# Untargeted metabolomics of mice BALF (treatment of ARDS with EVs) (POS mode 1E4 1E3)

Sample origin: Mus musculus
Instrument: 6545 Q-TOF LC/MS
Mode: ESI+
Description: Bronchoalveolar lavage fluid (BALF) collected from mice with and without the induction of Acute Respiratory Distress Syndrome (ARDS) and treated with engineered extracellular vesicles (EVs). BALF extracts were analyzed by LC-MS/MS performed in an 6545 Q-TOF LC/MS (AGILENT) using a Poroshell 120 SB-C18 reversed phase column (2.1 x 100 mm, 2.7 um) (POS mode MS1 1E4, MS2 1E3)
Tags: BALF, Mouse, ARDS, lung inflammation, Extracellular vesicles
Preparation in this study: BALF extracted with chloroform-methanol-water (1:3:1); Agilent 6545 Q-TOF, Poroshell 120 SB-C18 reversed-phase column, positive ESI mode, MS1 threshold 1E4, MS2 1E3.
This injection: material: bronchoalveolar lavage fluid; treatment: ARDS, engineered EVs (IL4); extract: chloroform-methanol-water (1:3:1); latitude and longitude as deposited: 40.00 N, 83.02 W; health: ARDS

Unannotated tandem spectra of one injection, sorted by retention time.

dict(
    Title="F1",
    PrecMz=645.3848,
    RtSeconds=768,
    x=[645.3845, 133.0874, 89.0601, 177.1159, 527.3066, 254.1436, 477.9489, 67.0125, 625.0294, 331.2082, 630.7117, 243.1557, 551.3184, 616.0370, 639.3809],
    RelativeIntensity=[999, 28, 12, 9, 9, 9, 8, 7, 7, 7, 6, 6, 6, 5, 5]
)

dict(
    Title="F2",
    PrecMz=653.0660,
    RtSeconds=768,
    x=[653.0664, 265.1673, 89.0603, 133.0870, 221.1413, 243.1528, 177.1152, 199.1280, 375.2326, 287.1782, 331.2035, 485.2946, 463.2858, 419.2569, 507.8122, 353.2188, 651.4052, 623.3956, 202.1139, 396.2354, 441.7777],
    RelativeIntensity=[999, 33, 33, 29, 22, 15, 13, 11, 11, 10, 9, 9, 7, 6, 6, 6, 6, 6, 6, 5, 5]
)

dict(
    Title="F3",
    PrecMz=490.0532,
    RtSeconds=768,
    x=[490.0522, 221.1386, 243.1541, 265.1655, 133.0855, 287.1795, 177.1127, 124.0808, 199.1251, 89.0610, 323.8741, 168.1063, 397.2417, 331.2126, 455.9533, 353.2168, 412.9140, 375.2307, 463.2814, 441.2726, 485.0406, 310.2321],
    RelativeIntensity=[999, 43, 41, 40, 31, 30, 25, 24, 19, 17, 15, 14, 12, 12, 12, 10, 9, 9, 9, 9, 9, 9]
)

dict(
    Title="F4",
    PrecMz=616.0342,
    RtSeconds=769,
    x=[616.0337, 254.1459, 166.0874, 349.1900, 390.2341, 470.2820, 89.0589, 562.3135, 613.9199, 597.3544, 155.0958, 222.1480, 177.1096, 333.1851],
    RelativeIntensity=[999, 28, 27, 22, 22, 22, 19, 15, 12, 11, 10, 9, 6, 5]
)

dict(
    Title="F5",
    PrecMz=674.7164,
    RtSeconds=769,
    x=[674.7166, 89.0616, 580.9931, 623.3393, 668.3118, 668.0388, 243.1570, 668.7153, 660.0320, 531.9149, 668.3989, 353.2144],
    RelativeIntensity=[999, 25, 17, 17, 17, 11, 11, 11, 7, 7, 6, 6]
)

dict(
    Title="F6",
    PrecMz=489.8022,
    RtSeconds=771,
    x=[489.8016, 177.1141, 221.1414, 243.1531, 265.1645, 309.1934, 133.0872, 199.1283, 102.0667, 353.2178, 89.0607, 279.8466, 294.8457, 338.8848, 220.1213, 411.9292, 219.1177, 309.6898, 287.6868, 320.1901, 320.0698, 426.9331],
    RelativeIntensity=[999, 53, 50, 43, 34, 31, 31, 23, 23, 21, 14, 13, 12, 12, 10, 10, 9, 9, 8, 8, 8, 8]
)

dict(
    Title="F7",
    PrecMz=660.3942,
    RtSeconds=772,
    x=[660.3941, 133.0875, 657.7878, 166.0917, 646.3489, 177.1132, 124.0800, 257.8148, 89.0624, 134.0906, 437.7201, 628.3660, 604.3611, 314.8578, 87.0454, 117.0930, 243.1524, 67.0173, 175.0927, 199.1268, 375.1948, 474.2783],
    RelativeIntensity=[999, 38, 18, 17, 15, 14, 13, 11, 10, 10, 9, 8, 8, 8, 7, 7, 7, 7, 6, 6, 6, 6]
)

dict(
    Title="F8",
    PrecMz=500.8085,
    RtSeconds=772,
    x=[500.8086, 265.1656, 309.1926, 133.0850, 287.6815, 243.1525, 323.8714, 199.1271, 441.2691, 221.1386, 177.1115, 80.0565, 382.9047, 331.2061, 168.1087, 375.2334, 353.2188, 89.0598, 397.2519, 309.8672, 485.2934, 494.3022],
    RelativeIntensity=[999, 39, 31, 30, 28, 28, 27, 26, 23, 21, 20, 19, 17, 17, 15, 15, 15, 12, 12, 11, 11, 11]
)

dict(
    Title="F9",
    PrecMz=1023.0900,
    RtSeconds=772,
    x=[1023.0914, 1022.5900, 1023.3564, 1023.4359, 1022.8633, 1022.9135],
    RelativeIntensity=[999, 711, 14, 12, 11, 7]
)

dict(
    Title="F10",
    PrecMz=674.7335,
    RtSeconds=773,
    x=[674.7327, 375.2356, 258.1577, 639.0129, 89.0582, 106.0728, 507.3784, 276.1616, 243.1516, 659.0163, 639.7618, 386.2198, 668.6284, 266.1718, 668.0319, 551.8392],
    RelativeIntensity=[999, 14, 13, 11, 10, 9, 8, 8, 7, 7, 7, 7, 6, 6, 6, 5]
)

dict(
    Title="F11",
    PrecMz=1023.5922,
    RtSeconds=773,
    x=[1023.5923, 1019.1749],
    RelativeIntensity=[999, 11]
)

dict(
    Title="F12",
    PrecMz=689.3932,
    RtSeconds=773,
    x=[689.3987, 272.8083, 265.1707, 682.3937, 177.1098, 219.0831, 655.3232, 687.2425, 660.0569, 668.0421, 485.2839, 311.2079, 113.0594, 69.0334, 573.3481, 232.1331, 276.1593, 319.1844, 520.4357, 409.2322],
    RelativeIntensity=[999, 15, 14, 12, 12, 10, 10, 9, 9, 9, 9, 8, 8, 7, 6, 6, 6, 5, 5, 5]
)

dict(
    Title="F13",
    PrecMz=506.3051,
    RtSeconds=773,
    x=[506.3033, 133.0879, 199.1270, 221.1387, 501.0562, 89.0604, 397.2437, 243.1525, 144.0756, 501.5377, 168.1033, 435.7540, 463.7866, 345.8745, 449.2648, 501.8051, 434.7780, 188.0990, 331.1963, 501.0240, 325.9438, 501.3122],
    RelativeIntensity=[999, 52, 37, 22, 21, 20, 19, 18, 16, 15, 15, 15, 14, 13, 13, 13, 12, 12, 12, 12, 11, 11]
)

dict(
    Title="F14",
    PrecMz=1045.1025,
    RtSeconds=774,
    x=[1045.1036, 1043.4895, 517.0659],
    RelativeIntensity=[999, 12, 6]
)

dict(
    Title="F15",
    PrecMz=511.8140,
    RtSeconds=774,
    x=[511.8129, 199.1284, 265.1648, 309.1906, 243.1516, 133.0870, 89.0598, 102.0673, 221.1402, 485.3050, 124.0816, 177.1128, 323.8663, 155.0969, 295.1823, 212.1326, 489.8109, 506.2608, 302.1820, 500.7918, 506.5375, 331.2101],
    RelativeIntensity=[999, 52, 47, 39, 34, 34, 31, 31, 25, 22, 21, 21, 15, 13, 13, 13, 12, 10, 10, 10, 10, 9]
)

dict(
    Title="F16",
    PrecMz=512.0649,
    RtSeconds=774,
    x=[512.0660, 199.1234, 221.1415, 243.1512, 265.1661, 133.0853, 177.1114, 309.1934, 155.0988, 279.8391, 89.0601, 397.2422, 323.8633, 411.9235, 376.2263, 485.6715, 280.1704, 507.5542, 324.2036, 244.1571, 232.1321, 73.0300],
    RelativeIntensity=[999, 52, 39, 37, 35, 32, 28, 24, 20, 18, 17, 17, 16, 12, 12, 11, 11, 11, 10, 10, 10, 10]
)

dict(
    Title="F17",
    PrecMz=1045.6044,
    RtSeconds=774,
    x=[1045.6035, 992.2619, 1043.6571, 1032.2130, 1030.2804, 1043.4207],
    RelativeIntensity=[999, 10, 10, 10, 9, 7]
)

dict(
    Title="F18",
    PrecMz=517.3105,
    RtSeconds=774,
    x=[517.3101, 512.0591, 221.1368, 512.3164, 133.0859, 177.1101, 512.5675, 463.2645, 243.1478, 309.1606, 117.0887, 168.1088, 386.2198, 474.7686, 254.1418, 490.7995, 89.0575, 353.2123, 409.3250, 404.9081, 265.1637, 253.1268],
    RelativeIntensity=[999, 33, 31, 29, 29, 26, 20, 16, 15, 15, 14, 14, 13, 13, 12, 11, 11, 11, 11, 10, 10, 10]
)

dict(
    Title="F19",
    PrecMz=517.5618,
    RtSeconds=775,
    x=[517.5618, 133.0846, 177.1118, 434.2601, 512.3130, 124.0804, 276.1638, 73.0267, 512.5691, 402.9874, 89.0584, 512.2827, 301.8416, 440.0195, 397.2481, 271.8183, 221.1429, 331.8627, 265.1638, 146.0908, 316.8340, 375.2358],
    RelativeIntensity=[999, 43, 28, 23, 21, 17, 16, 15, 14, 14, 13, 13, 12, 12, 12, 11, 11, 10, 9, 9, 8, 8]
)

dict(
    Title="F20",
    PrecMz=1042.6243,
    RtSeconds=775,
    x=[1042.6227, 1039.6520, 1033.6062, 1040.9897, 1012.1049, 903.5001, 869.1693, 842.3076],
    RelativeIntensity=[999, 17, 15, 11, 9, 8, 6, 6]
)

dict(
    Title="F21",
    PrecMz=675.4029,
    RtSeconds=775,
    x=[675.4016, 221.1377, 89.0616, 331.1966, 133.0863, 254.1435, 87.0454, 668.1232, 625.0287, 177.1146, 102.0673, 276.1606, 265.1658, 188.1048, 342.1915, 562.3300, 134.0862, 375.2302, 646.0569, 345.8650, 551.9923, 591.3569],
    RelativeIntensity=[999, 37, 35, 33, 27, 23, 21, 21, 21, 19, 19, 19, 18, 17, 16, 15, 14, 13, 12, 11, 11, 10]
)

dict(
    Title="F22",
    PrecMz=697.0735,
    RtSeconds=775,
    x=[697.0760, 133.0873, 177.1122, 640.8229, 324.1787, 681.0415, 617.3800, 452.2708, 221.1386, 411.9243, 694.3773, 353.2050, 159.1064, 364.7064, 247.0985, 567.2751, 463.2755, 339.1976, 693.1448, 419.2289, 134.0901, 199.1269],
    RelativeIntensity=[999, 22, 21, 17, 13, 13, 12, 11, 10, 10, 9, 9, 8, 8, 8, 8, 8, 7, 7, 6, 6, 6]
)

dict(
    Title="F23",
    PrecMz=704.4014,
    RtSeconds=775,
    x=[704.4022, 701.6786, 697.7692, 690.0479, 675.0617, 89.0631, 551.6533, 265.1670],
    RelativeIntensity=[999, 20, 20, 10, 9, 9, 7, 7]
)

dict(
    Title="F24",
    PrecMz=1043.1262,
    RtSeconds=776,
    x=[1043.1239, 1037.7701, 1040.9535, 1039.2762, 1038.6432, 584.3397, 606.1259, 89.0573, 73.0636, 1034.2196, 992.7941],
    RelativeIntensity=[999, 23, 23, 23, 22, 15, 14, 12, 12, 9, 9]
)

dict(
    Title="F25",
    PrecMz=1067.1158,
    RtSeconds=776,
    x=[1067.1145, 1003.8766, 1016.1099],
    RelativeIntensity=[999, 9, 9]
)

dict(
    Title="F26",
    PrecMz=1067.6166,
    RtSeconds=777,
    x=[1067.6152, 1064.9453, 1013.5985],
    RelativeIntensity=[999, 10, 9]
)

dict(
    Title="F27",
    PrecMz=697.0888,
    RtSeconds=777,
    x=[697.0903, 89.0582, 617.3697, 73.0643, 353.2198, 323.8440, 287.6814, 146.0950, 199.1225, 243.1534, 155.1032, 177.1133, 244.1544, 323.7991, 161.1149, 309.1942, 485.7952, 87.0460, 632.3553, 221.1368, 124.0797, 411.7201],
    RelativeIntensity=[999, 30, 19, 17, 15, 13, 12, 12, 11, 10, 10, 9, 8, 8, 7, 7, 7, 7, 7, 6, 6, 6]
)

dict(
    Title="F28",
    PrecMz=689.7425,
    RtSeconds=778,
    x=[689.7422, 133.0847, 89.0604, 243.1499, 687.2436, 687.8102, 177.1131, 232.1281, 660.7266, 221.1419, 517.2972, 673.3980, 331.1942, 320.1794, 109.1090, 685.3779, 122.0657, 221.1095, 561.3232, 638.7799, 276.1622, 661.8078],
    RelativeIntensity=[999, 27, 23, 22, 19, 18, 17, 15, 13, 13, 12, 11, 11, 11, 10, 9, 8, 8, 7, 7, 7, 7]
)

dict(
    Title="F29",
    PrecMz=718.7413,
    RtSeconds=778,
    x=[718.7430, 536.9540, 697.0640, 235.7954, 671.3776, 179.1096],
    RelativeIntensity=[999, 10, 8, 8, 7, 6]
)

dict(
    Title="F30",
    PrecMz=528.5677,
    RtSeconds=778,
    x=[528.5682, 133.0874, 243.1575, 345.8737, 309.1978, 199.1258, 102.0694, 434.2599, 146.0964, 302.2944, 353.2133, 188.1047, 277.1622, 354.1972, 177.1131, 316.8559, 433.9261, 124.0820, 221.1370, 89.0603, 168.1083, 435.7901],
    RelativeIntensity=[999, 33, 33, 32, 27, 24, 18, 17, 17, 17, 16, 16, 16, 16, 16, 16, 16, 15, 15, 15, 14, 14]
)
